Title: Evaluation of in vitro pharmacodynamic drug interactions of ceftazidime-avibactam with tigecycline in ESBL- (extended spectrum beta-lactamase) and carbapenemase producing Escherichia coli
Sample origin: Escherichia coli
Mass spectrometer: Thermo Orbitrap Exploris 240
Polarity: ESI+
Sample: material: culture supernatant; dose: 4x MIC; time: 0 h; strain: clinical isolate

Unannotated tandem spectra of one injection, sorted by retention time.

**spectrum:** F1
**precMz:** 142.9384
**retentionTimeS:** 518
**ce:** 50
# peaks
- 72.0809 : 999
- 86.0966 : 869
- 54.7053 : 440
- 45.4913 : 404
- 45.0922 : 371
END

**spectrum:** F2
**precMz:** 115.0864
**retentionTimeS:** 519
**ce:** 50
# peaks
- 70.0650 : 999
- 115.0866 : 71
END

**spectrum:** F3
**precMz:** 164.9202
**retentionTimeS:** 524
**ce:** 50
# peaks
- 123.0443 : 999
- 95.0492 : 709
- 119.0492 : 674
- 91.0546 : 316
END

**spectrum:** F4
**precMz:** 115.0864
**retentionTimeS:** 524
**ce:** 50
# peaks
- 70.0650 : 999
- 115.0865 : 77
END

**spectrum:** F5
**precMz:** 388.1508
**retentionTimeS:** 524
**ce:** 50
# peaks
- 291.1430 : 999
- 195.1106 : 945
- 324.1545 : 866
- 178.0584 : 724
- 86.0966 : 438
- 65.9881 : 328
- 121.8745 : 322
- 179.1906 : 304
- 116.0700 : 297
- 60.0557 : 279
END

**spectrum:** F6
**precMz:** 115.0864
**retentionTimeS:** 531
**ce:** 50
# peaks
- 70.0650 : 999
- 115.0867 : 79
END

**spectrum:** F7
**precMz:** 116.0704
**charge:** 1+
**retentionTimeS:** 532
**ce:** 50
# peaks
- 70.0650 : 999
- 116.0705 : 206
END

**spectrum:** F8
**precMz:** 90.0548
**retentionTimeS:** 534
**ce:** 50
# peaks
- 44.0494 : 999
- 90.0550 : 58
END

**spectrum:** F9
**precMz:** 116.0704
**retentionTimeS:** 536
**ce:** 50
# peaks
- 70.0650 : 999
- 116.0705 : 176
END

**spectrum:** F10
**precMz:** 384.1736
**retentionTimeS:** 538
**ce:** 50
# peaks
- 340.1478 : 999
- 384.1757 : 869
- 70.0653 : 772
- 271.0899 : 759
- 255.1307 : 514
- 170.0423 : 443
- 158.8168 : 301
- 227.0622 : 301
- 111.9348 : 274
END

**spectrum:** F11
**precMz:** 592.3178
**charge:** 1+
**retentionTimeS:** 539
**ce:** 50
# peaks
- 77.0917 : 999
- 504.2299 : 975
- 161.1861 : 949
- 369.7097 : 915
END

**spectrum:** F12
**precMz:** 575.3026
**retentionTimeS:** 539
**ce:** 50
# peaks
- 228.4285 : 999
- 228.3823 : 316
- 201.0426 : 162
- 399.7106 : 157
- 82.5419 : 153
- 228.4785 : 148
END

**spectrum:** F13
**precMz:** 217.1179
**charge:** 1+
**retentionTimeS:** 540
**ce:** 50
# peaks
- 70.0650 : 999
END

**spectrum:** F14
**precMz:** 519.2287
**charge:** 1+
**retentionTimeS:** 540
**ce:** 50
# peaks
- 228.4099 : 999
- 86.0966 : 275
- 82.1079 : 166
- 63.1025 : 157
- 66.3997 : 149
END

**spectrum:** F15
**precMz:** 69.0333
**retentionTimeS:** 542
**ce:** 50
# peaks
- 41.0385 : 999
- 69.0332 : 356
END

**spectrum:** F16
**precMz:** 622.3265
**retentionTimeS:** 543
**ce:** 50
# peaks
- 228.4075 : 999
- 228.4388 : 324
- 109.2205 : 202
- 517.2808 : 181
- 115.2457 : 179
- 400.5479 : 175
- 180.8931 : 164
END

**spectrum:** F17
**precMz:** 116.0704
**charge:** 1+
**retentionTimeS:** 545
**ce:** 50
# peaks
- 70.0650 : 999
- 116.0705 : 194
END

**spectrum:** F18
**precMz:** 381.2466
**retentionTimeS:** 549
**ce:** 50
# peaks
- 381.2423 : 999
- 268.1649 : 795
- 96.1146 : 506
- 324.1528 : 487
- 364.7101 : 444
END

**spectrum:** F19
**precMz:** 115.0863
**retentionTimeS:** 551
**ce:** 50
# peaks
- 70.0650 : 999
- 115.0867 : 72
END

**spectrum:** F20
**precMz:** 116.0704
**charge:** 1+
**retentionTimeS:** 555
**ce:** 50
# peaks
- 70.0650 : 999
- 116.0705 : 189
END

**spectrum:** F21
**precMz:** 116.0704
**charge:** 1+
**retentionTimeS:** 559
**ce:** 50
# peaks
- 70.0650 : 999
- 116.0704 : 201
END

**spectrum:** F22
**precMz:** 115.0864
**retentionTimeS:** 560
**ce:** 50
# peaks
- 70.0649 : 999
- 115.0867 : 81
END

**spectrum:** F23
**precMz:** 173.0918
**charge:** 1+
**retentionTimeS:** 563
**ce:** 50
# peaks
- 70.0650 : 999
- 173.0919 : 42
END

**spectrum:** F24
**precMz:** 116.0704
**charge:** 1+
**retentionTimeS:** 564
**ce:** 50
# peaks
- 70.0650 : 999
- 116.0705 : 200
END

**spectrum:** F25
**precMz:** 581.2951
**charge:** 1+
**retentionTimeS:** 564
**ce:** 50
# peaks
- 228.4099 : 999
- 70.0652 : 284
- 199.6568 : 184
- 491.3630 : 161
- 128.3122 : 152
- 192.8459 : 152
- 101.5026 : 143
- 62.1374 : 140
- 73.5680 : 139
END

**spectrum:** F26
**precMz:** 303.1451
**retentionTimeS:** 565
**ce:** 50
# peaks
- 110.0712 : 999
- 156.0768 : 564
- 120.0808 : 321
- 70.0651 : 62
END

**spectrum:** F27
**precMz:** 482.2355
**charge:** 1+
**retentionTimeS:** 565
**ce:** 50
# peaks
- 228.4178 : 999
- 70.0653 : 242
- 87.2035 : 166
- 416.3827 : 162
- 198.2928 : 157
END

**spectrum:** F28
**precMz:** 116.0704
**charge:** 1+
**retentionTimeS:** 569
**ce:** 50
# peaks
- 70.0650 : 999
- 116.0705 : 194
END

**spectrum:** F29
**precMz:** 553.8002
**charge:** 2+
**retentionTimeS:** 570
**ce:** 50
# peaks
- 228.4260 : 999
- 127.0870 : 680
- 143.1182 : 548
- 936.4799 : 323
- 155.0826 : 317
- 770.1558 : 287
- 493.7099 : 276
- 115.0870 : 261
- 322.5008 : 245
- 181.5695 : 241
END

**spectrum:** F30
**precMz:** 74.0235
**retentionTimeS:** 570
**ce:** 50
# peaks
- 56.0494 : 999
- 57.0334 : 495
- 44.0494 : 65
END
